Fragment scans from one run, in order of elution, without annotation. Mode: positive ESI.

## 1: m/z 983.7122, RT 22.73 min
DOMINANT (50-100%): [983.714]
INTERMEDIATE (10-50%): [107.085	259.204	327.283	351.248	387.052	451.258	649.490]
MINOR (0-10%): [100.112	163.150	173.130	275.201	277.218	309.160	415.032	423.221	527.400	685.471]

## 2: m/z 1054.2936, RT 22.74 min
DOMINANT (50-100%): [221.084	281.050	355.069]
INTERMEDIATE (10-50%): [147.066	207.031	295.101	341.018	415.034	429.087]
MINOR (0-10%): [130.162	147.028	180.943	209.010	250.967	266.996	369.126	400.982	443.228	489.054	503.114	872.777	969.717]

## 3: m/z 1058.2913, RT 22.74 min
DOMINANT (50-100%): [207.033	221.083	223.079	283.046	355.069	356.068	357.064]
INTERMEDIATE (10-50%): [135.078	146.103	147.065	209.029	222.083	266.999	267.998	281.050	282.051	298.105	327.959	341.009	342.018	343.013	345.021	358.064	418.031	419.022	429.087	430.090	431.085	432.086	504.100	506.119	671.481	868.683]
MINOR (0-10%): [149.059	295.105	593.854]

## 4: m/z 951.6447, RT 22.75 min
DOMINANT (50-100%): [866.661]
INTERMEDIATE (10-50%): [135.080	153.126	221.151]
MINOR (0-10%): [124.050	179.139	289.249]

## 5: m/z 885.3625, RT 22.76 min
DOMINANT (50-100%): [102.090	119.084	296.151	377.052]
INTERMEDIATE (10-50%): [207.115	219.095	267.118	315.114	317.957	375.136	393.184	649.217	689.226	689.268	807.315	866.636	866.839	885.356]
MINOR (0-10%): [607.246	729.262	866.768]

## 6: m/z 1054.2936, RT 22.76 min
DOMINANT (50-100%): [281.050	355.069]
INTERMEDIATE (10-50%): [147.065	207.032	221.084	341.018	429.086	503.105]
MINOR (0-10%): [141.094	223.063	266.999	282.229	295.101	369.119	400.982	415.038	475.003	489.046	549.017	563.076	866.681]

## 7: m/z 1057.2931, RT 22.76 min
DOMINANT (50-100%): [207.030	221.084	222.087	281.051	282.052	341.017	355.072	356.071	431.084]
INTERMEDIATE (10-50%): [139.106	147.065	149.065	209.005	209.025	223.082	224.081	266.995	283.045	284.052	295.104	326.964	342.014	343.019	357.071	358.071	415.031	417.027	418.037	429.088	430.087	432.088	460.949	588.534]
MINOR (0-10%): [208.031	251.109	524.365]

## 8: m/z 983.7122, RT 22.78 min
DOMINANT (50-100%): [983.714]
INTERMEDIATE (10-50%): [107.085	151.115	211.092	211.153	277.218	295.224	344.010	443.227	529.188	649.490	671.479	685.478	746.636]
MINOR (0-10%): [223.082	377.267	432.088]

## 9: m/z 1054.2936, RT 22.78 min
DOMINANT (50-100%): [221.083	281.051	355.069]
INTERMEDIATE (10-50%): [147.064	207.031	295.101	341.017	415.035	429.088]
MINOR (0-10%): [149.047	195.095	266.998	282.051	326.964	342.012	369.119	474.999	489.054	866.666]

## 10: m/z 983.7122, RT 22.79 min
DOMINANT (50-100%): [983.712]
INTERMEDIATE (10-50%): [131.086	264.238	296.231	319.259	335.217	343.016	364.187	369.265	421.146	427.242	685.470]
MINOR (0-10%): [416.056]

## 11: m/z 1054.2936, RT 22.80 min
DOMINANT (50-100%): [221.084	281.051	341.015	355.069]
INTERMEDIATE (10-50%): [147.066	207.030	295.103	415.033	429.088]
MINOR (0-10%): [235.171	266.999	326.964	341.395	369.122	400.980	489.050	503.101	866.668]

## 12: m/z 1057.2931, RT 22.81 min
DOMINANT (50-100%): [221.084	281.053	355.069	357.068]
INTERMEDIATE (10-50%): [147.066	207.030	222.082	223.080	266.999	282.051	283.047	284.047	295.105	341.015	342.020	343.016	344.022	356.070	358.069	369.119	416.033	417.033	429.082	430.090	504.107]
MINOR (0-10%): [139.077	326.966	339.051	402.992	415.030	418.035	492.040	505.114	506.111	577.125	971.721]

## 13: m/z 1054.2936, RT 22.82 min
DOMINANT (50-100%): [207.031	221.084	281.049	341.016	355.070]
INTERMEDIATE (10-50%): [147.065	267.001	400.983	415.034	429.084]
MINOR (0-10%): [111.042	191.003	208.035	231.213	295.099	326.967	331.197	332.161	355.380	369.119	451.126	489.191	866.666]

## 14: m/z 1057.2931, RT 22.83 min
DOMINANT (50-100%): [147.065	207.032	221.083	222.085	281.050	282.052	355.068	356.071	357.071]
INTERMEDIATE (10-50%): [131.035	148.069	149.064	208.036	223.089	224.081	266.998	278.217	283.049	284.052	295.099	296.098	341.015	342.019	343.016	358.074	401.987	415.039	417.034	429.090	430.083	431.080	432.086	503.106]
MINOR (0-10%): [117.092	209.030	297.104]

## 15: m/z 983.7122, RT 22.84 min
DOMINANT (50-100%): [983.716]
INTERMEDIATE (10-50%): [224.079	474.997	636.524	671.479]
MINOR (0-10%): [139.110	146.978	185.115	281.048	293.202	335.214	551.324	591.388	635.530	685.455	686.180	925.891]

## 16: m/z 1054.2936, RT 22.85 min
DOMINANT (50-100%): [221.084	281.050	355.068]
INTERMEDIATE (10-50%): [147.066	207.032	266.999	341.017	415.031	429.092]
MINOR (0-10%): [326.964	369.119	400.976	475.001	489.054	503.107	544.371	866.676]

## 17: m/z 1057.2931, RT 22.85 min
DOMINANT (50-100%): [221.084	356.068]
INTERMEDIATE (10-50%): [147.066	148.063	149.064	207.030	209.030	215.125	222.086	223.084	281.052	282.054	283.051	295.103	296.100	324.982	327.965	341.015	342.018	343.015	355.068	357.067	358.064	370.115	400.982	401.982	415.035	416.033	430.089	431.087	596.360]
MINOR (0-10%): [268.000	326.964	503.106	868.683	954.778]

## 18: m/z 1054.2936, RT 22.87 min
DOMINANT (50-100%): [221.084	281.050	355.069]
INTERMEDIATE (10-50%): [147.065	207.032	266.998	295.100	341.015	415.033	429.087]
MINOR (0-10%): [139.110	149.042	201.109	205.049	311.126	334.180	369.119	371.099	400.977	475.004	503.106	594.571	685.373	866.656]

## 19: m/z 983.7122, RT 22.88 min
DOMINANT (50-100%): [983.712]
INTERMEDIATE (10-50%): [163.110	341.301	384.086]
MINOR (0-10%): [281.053	335.216	342.024	356.287	453.192	685.473]

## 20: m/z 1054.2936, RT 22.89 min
DOMINANT (50-100%): [221.084	355.069]
INTERMEDIATE (10-50%): [207.031	281.051	341.017	415.034	429.088]
MINOR (0-10%): [107.050	129.052	147.065	266.999	281.198	295.099	326.964	342.024	369.125	400.975	489.058	503.104	780.551]

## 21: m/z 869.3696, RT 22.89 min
DOMINANT (50-100%): [119.085]
INTERMEDIATE (10-50%): [142.940	209.080	277.160]
MINOR (0-10%): [137.058	167.144	243.151	249.064	263.092	285.165	333.385	395.243	411.239	555.171	633.214	673.244	833.627	869.376]

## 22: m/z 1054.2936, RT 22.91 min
DOMINANT (50-100%): [221.084	281.050	355.068]
INTERMEDIATE (10-50%): [147.066	207.033	267.000	295.104	341.016	415.036	429.086	503.106]
MINOR (0-10%): [109.065	115.077	145.098	177.164	282.051	369.119	400.980	489.053	549.022	637.091	795.541	866.682]

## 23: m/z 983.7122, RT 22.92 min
DOMINANT (50-100%): [983.712]
INTERMEDIATE (10-50%): [344.022	671.488]
MINOR (0-10%): [125.137	135.117	149.064	281.047	335.217	361.233	608.502	609.548	622.542	631.484	650.495	685.473]

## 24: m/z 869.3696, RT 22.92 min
DOMINANT (50-100%): [119.085]
INTERMEDIATE (10-50%): [293.178	380.213	381.164	395.240	595.195	869.376]
MINOR (0-10%): [121.102	259.054	263.082	277.155	305.185	425.400	539.170	633.206	673.252	751.281	769.549]

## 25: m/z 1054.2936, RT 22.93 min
DOMINANT (50-100%): [221.085	281.050	355.068]
INTERMEDIATE (10-50%): [147.065	207.031	266.999	295.102	341.014	429.088]
MINOR (0-10%): [143.072	191.002	339.037	355.837	356.065	369.120	369.259	400.984	415.032	429.803	503.096	577.130	776.649	866.666]

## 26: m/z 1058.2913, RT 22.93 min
DOMINANT (50-100%): [207.030	222.086	281.048]
INTERMEDIATE (10-50%): [147.065	209.030	221.085	223.078	283.045	295.105	355.068	356.072	357.067	359.059	402.986	417.038	432.088]
MINOR (0-10%): [149.060	270.000	309.172	328.957	341.021	343.016	358.078	429.087	431.079	505.093]

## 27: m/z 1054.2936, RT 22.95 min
DOMINANT (50-100%): [221.084	281.048	355.069]
INTERMEDIATE (10-50%): [147.065	207.031	341.019	415.036	429.088]
MINOR (0-10%): [112.079	138.137	266.998	269.956	295.100	326.965	369.125	460.952	474.998	483.390	503.106	549.021	969.728]

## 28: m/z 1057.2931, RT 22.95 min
DOMINANT (50-100%): [147.065	207.032	221.085	355.068	356.071]
INTERMEDIATE (10-50%): [148.066	209.028	222.083	223.080	265.003	266.995	281.048	282.047	283.045	295.105	297.108	341.015	342.018	357.065	358.065	418.031	429.087	430.083	431.087	432.082	503.105	505.108]
MINOR (0-10%): [208.028	267.994	284.050	296.099	359.033	415.032	417.035	771.703	971.548]

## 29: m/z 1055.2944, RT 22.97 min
DOMINANT (50-100%): [221.084	281.049	355.069]
INTERMEDIATE (10-50%): [147.066	207.032	208.034	222.085	282.051	295.105	341.016	342.014	356.067	415.033	416.032	429.090	430.091	504.107]
MINOR (0-10%): [266.993	268.004	296.098	326.977	340.096	369.116	400.975	401.980	429.116	431.202	503.106	654.451	1031.074]

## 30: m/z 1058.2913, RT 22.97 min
DOMINANT (50-100%): [147.065	208.035	221.083	223.084	283.052	356.067	357.068]
INTERMEDIATE (10-50%): [149.059	209.030	211.024	214.989	222.088	224.081	281.048	282.052	297.104	341.017	343.010	355.064	358.071	359.064	400.984	415.032	419.041	430.077	460.952	505.101	506.096	566.058]
MINOR (0-10%): [296.107	324.992	415.055	431.087]

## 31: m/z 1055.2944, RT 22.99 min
DOMINANT (50-100%): [221.084	281.050	355.069]
INTERMEDIATE (10-50%): [147.065	148.065	207.031	222.082	282.049	295.101	341.016	342.016	356.069	415.036	429.086	430.088]
MINOR (0-10%): [208.036	266.999	296.108	326.964	327.966	369.112	400.981	401.983	416.038	446.442	489.054	490.049	503.107	504.099	637.093	866.667]

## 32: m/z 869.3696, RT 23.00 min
DOMINANT (50-100%): [119.084]
INTERMEDIATE (10-50%): [125.134	226.986	263.085	341.130	515.134	751.291]
MINOR (0-10%): [181.082	181.119	223.052	277.155	286.171	317.127	365.237	380.204	395.236	419.163	570.483	648.432	673.245	713.283]

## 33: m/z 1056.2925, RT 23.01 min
DOMINANT (50-100%): [147.066	221.085	281.051	355.070]
INTERMEDIATE (10-50%): [148.068	207.031	208.031	222.085	282.051	283.045	328.963	341.018	342.019	343.014	356.068	357.067	415.032	416.040	429.087]
MINOR (0-10%): [149.060	223.084	266.993	267.999	291.193	295.099	296.098	297.100	326.958	371.121	402.002	417.042	430.090	431.091	491.047	504.108	565.071]

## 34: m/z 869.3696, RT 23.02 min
DOMINANT (50-100%): [119.085]
INTERMEDIATE (10-50%): [159.087	191.065	243.207	335.179	365.224	395.233	416.232	459.202	613.473	633.214	673.248	783.554]
MINOR (0-10%): [120.089	139.146	218.199	263.085	401.088	455.456	465.248	501.316	569.240	597.229	751.300	802.000]

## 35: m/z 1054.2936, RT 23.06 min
DOMINANT (50-100%): [221.084	281.049	355.069]
INTERMEDIATE (10-50%): [147.065	207.032	341.017	429.086	503.105	646.161]
MINOR (0-10%): [191.108	261.146	266.994	295.103	326.967	400.982	415.035	443.132	474.997	489.054	500.380	866.666]

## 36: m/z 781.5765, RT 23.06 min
DOMINANT (50-100%): [497.306	781.580]
INTERMEDIATE (10-50%): [146.978	201.075	311.151	525.337	545.163	634.398]
MINOR (0-10%): [109.099	255.124	265.183	335.147]

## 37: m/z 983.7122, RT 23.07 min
DOMINANT (50-100%): [983.709]
INTERMEDIATE (10-50%): [335.218	617.508]
MINOR (0-10%): [147.069	277.212	281.048	289.026	671.497	735.117]

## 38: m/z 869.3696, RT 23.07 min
DOMINANT (50-100%): [119.085]
INTERMEDIATE (10-50%): [155.069	263.078	317.187	355.141	367.208	381.158	459.209]
MINOR (0-10%): [223.053	341.128	344.996	529.324	633.214	784.483	791.316]

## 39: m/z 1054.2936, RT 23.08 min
DOMINANT (50-100%): [147.065	221.084	281.051	355.068]
INTERMEDIATE (10-50%): [207.032	266.998	341.015	415.034	429.088]
MINOR (0-10%): [133.009	143.105	295.103	326.969	369.119	399.004	400.984	420.276	503.105	637.083	969.739]

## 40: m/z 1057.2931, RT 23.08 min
DOMINANT (50-100%): [147.065	221.084	222.087	281.049	282.050	355.066	356.071]
INTERMEDIATE (10-50%): [125.133	148.064	207.030	208.034	223.083	283.049	296.102	326.964	329.975	341.019	342.017	343.015	357.067	358.071	369.119	372.118	380.189	415.034	416.035	417.027	418.024	429.083	430.083	432.093	443.158	475.004	489.054	504.099	506.103]

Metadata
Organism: Oldenlandia diffusa
Mass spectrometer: 6545 Q-TOF LC/MS
Preparation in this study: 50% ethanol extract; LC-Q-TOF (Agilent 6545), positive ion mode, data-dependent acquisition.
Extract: 50% ethanol
Material: herbal medicine (traditional Chinese medicine) extract
Dataset: TCM BHSSC 50% EtOH extract Positive ion data
Tags: TCM, 50% EtOH extract
